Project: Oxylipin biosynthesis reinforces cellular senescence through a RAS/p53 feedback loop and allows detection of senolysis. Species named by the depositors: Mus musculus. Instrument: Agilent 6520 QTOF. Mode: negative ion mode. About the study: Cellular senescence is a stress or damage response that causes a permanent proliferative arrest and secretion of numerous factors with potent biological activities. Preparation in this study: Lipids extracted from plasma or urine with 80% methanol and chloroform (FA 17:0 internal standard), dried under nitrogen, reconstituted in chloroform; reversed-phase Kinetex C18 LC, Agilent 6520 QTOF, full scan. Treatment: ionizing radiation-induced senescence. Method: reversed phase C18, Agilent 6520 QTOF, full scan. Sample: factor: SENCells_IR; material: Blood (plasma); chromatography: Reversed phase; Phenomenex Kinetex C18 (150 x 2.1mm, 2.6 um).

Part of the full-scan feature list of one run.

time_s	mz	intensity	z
1069	197.962	1.2e3	-
1070	814.548	1.5e3	-
1070	713.362	1.1e3	-
1070	249.964	9.8e2	-
1073	217.003	1.6e3	-
1073	813.421	9.5e2	-
1073	725.381	9.2e2	-
1074	357.241	1.2e3	-
1075	409.293	8.1e2	-
1075	728.523	7.8e2	-
1078	111.079	7.5e2	-
1079	520.385	1.9e3	-
1079	355.229	1.3e3	-
1079	653.351	1.0e3	-
1079	557.305	1.0e3	-
1079	411.303	8.7e2	-
1079	785.429	8.2e2	-
1079	423.309	8.0e2	-
1080	153.093	1.1e3	-
1080	344.229	8.1e2	-
1080	803.415	8.0e2	-
1080	88.989	7.6e2	-
1082	217.001	1.5e3	-
1082	325.229	1.3e3	-
1082	227.198	1.0e3	-
1082	717.368	8.8e2	-
1082	623.333	8.0e2	-
1082	821.425	7.8e2	-
1083	171.102	9.9e2	-
1084	141.052	1.6e3	-
1084	131.071	7.8e2	-
1085	341.235	1.5e3	-
1085	281.246	1.4e3	-
1085	629.311	9.0e2	-
1085	357.220	8.7e2	-
1087	343.227	1.9e3	-
1087	300.263	1.4e3	-
1087	791.541	1.2e3	-
1087	137.095	7.5e2	-
1088	983.026	1.3e3	-
1088	423.291	7.7e2	-
1089	125.096	2.1e3	-
1089	362.940	2.0e3	-
1089	155.106	8.8e2	-
1090	689.556	2.0e3	-
1090	279.232	1.4e3	-
1090	319.227	1.2e3	-
1091	890.584	1.3e3	-
1091	216.933	1.0e3	-
1091	249.966	1.0e3	-
1091	609.261	8.6e2	-
1092	211.131	7.9e2	-
1093	163.076	8.6e2	-
1093	690.556	7.9e2	-
1094	685.358	1.4e3	-
1094	378.921	1.4e3	-
1094	639.364	1.3e3	-
1094	815.424	1.0e3	-
1094	771.413	1.0e3	-
1094	625.351	9.5e2	-
1094	361.257	9.1e2	-
1094	757.401	8.3e2	-
1095	311.097	9.5e2	-
1096	153.090	1.1e3	-
1096	139.107	1.0e3	-
1097	789.532	1.4e3	-
1097	966.000	1.3e3	-
1097	815.559	1.2e3	-
1099	145.052	8.3e2	-
1099	123.043	8.2e2	-
1100	391.305	2.1e3	-
1100	306.180	1.0e3	-
1100	715.368	9.9e2	-
1100	333.219	9.6e2	-
1100	200.119	8.9e2	-
1100	797.417	8.1e2	-
1102	155.070	1.3e3	-
1103	341.262	1.2e3	-
1103	833.412	8.1e2	-
1104	435.178	1.6e3	-
1104	221.153	1.1e3	-
1104	169.083	9.3e2	-
1105	714.507	2.2e3	-
1105	171.101	7.8e2	-
1106	325.234	1.2e3	-
1106	455.300	1.1e3	-
1106	257.172	1.0e3	-
1106	811.423	8.5e2	-
1107	341.195	1.6e3	-
1107	268.954	1.2e3	-
1107	143.069	9.8e2	-
1107	423.310	7.8e2	-
1108	195.140	1.1e3	-
1108	791.541	9.7e2	-
1108	473.290	7.9e2	-
1108	174.967	7.6e2	-
1109	298.189	1.6e3	-
1109	217.004	1.2e3	-
1109	865.572	1.2e3	-
1109	331.189	9.2e2	-
1110	295.225	1.6e3	-
1110	155.106	9.5e2	-
1112	435.184	2.3e3	-
1112	309.189	1.3e3	-
1112	483.309	1.1e3	-
1112	537.305	1.0e3	-
1112	783.427	9.8e2	-
1114	80.966	9.4e2	-
1115	653.368	1.3e3	-
1115	249.963	8.9e2	-
1115	787.421	8.0e2	-
1117	341.190	2.0e3	-
1117	123.081	9.1e2	-
1118	1036.997	1.0e3	-
1119	815.557	1.5e3	-
1119	127.072	9.8e2	-
1120	111.042	1.2e3	-
1121	789.545	1.7e3	-
1121	217.003	1.3e3	-
1121	723.512	1.2e3	1
1121	802.557	9.1e2	-
1121	651.360	8.1e2	-
1121	883.490	7.9e2	-
1121	295.225	7.7e2	-
1122	205.158	1.1e3	-
1122	155.105	8.0e2	-
1123	141.051	1.8e3	-
1123	303.232	1.2e3	-
1124	281.247	1.8e3	-
1124	753.428	8.3e2	-
1125	371.201	9.2e2	-
1127	799.420	1.1e3	-
1127	249.963	1.0e3	-
1127	345.239	9.8e2	-
1127	200.120	9.6e2	-
1127	393.205	9.2e2	-
1128	788.532	1.1e3	-
1129	111.045	1.8e3	-
1129	337.265	8.9e2	-
1130	345.242	1.1e3	-
1131	284.930	8.9e2	-
1132	791.539	1.1e3	-
1132	85.065	1.0e3	-
1132	151.074	8.1e2	-
1133	683.374	1.3e3	-
1133	789.545	1.1e3	-
1133	827.438	9.5e2	-
1133	339.244	7.7e2	-
1134	157.085	1.3e3	-
1135	327.231	1.5e3	-
1135	115.039	1.4e3	-
1135	171.100	1.1e3	-
1135	728.519	1.1e3	-
1135	139.110	9.5e2	-
1135	143.068	9.4e2	-
1136	217.001	1.6e3	-
1136	802.543	1.0e3	-
1137	425.313	9.1e2	-
1138	241.146	8.1e2	-
1139	520.910	2.0e3	-
1139	657.365	1.2e3	-
1140	129.056	2.0e3	-
1140	127.073	1.2e3	-
1140	145.051	1.1e3	-
1140	371.200	1.0e3	-
1141	315.223	1.3e3	-
1141	139.108	1.1e3	-
1141	143.035	8.9e2	-
1141	174.969	7.8e2	-
1142	449.194	2.2e3	-
1142	185.190	1.9e3	-
1142	671.370	1.3e3	-
1142	498.917	1.0e3	-
1142	539.335	9.9e2	-
1142	765.530	7.5e2	-
1143	141.090	1.6e3	-
1143	125.060	1.3e3	-
1144	169.087	1.4e3	-
1144	281.243	1.4e3	-
1144	197.963	9.0e2	-
1145	553.336	1.7e3	-
1145	461.289	1.6e3	-
1145	299.251	1.5e3	-
1145	453.315	8.8e2	-
1145	770.865	7.8e2	-
1146	169.082	1.1e3	-
1147	715.508	1.2e3	-
1147	277.181	9.9e2	-
1147	337.258	8.9e2	-
1148	815.553	1.6e3	-
1148	438.296	1.3e3	-
1148	229.172	9.0e2	-
1149	865.573	1.4e3	-
1149	195.139	1.1e3	-
1151	569.315	9.6e2	-
1151	731.357	8.7e2	-
1151	375.272	8.5e2	-
1151	765.523	8.4e2	-
1152	277.176	9.3e2	-
1152	155.103	7.8e2	-
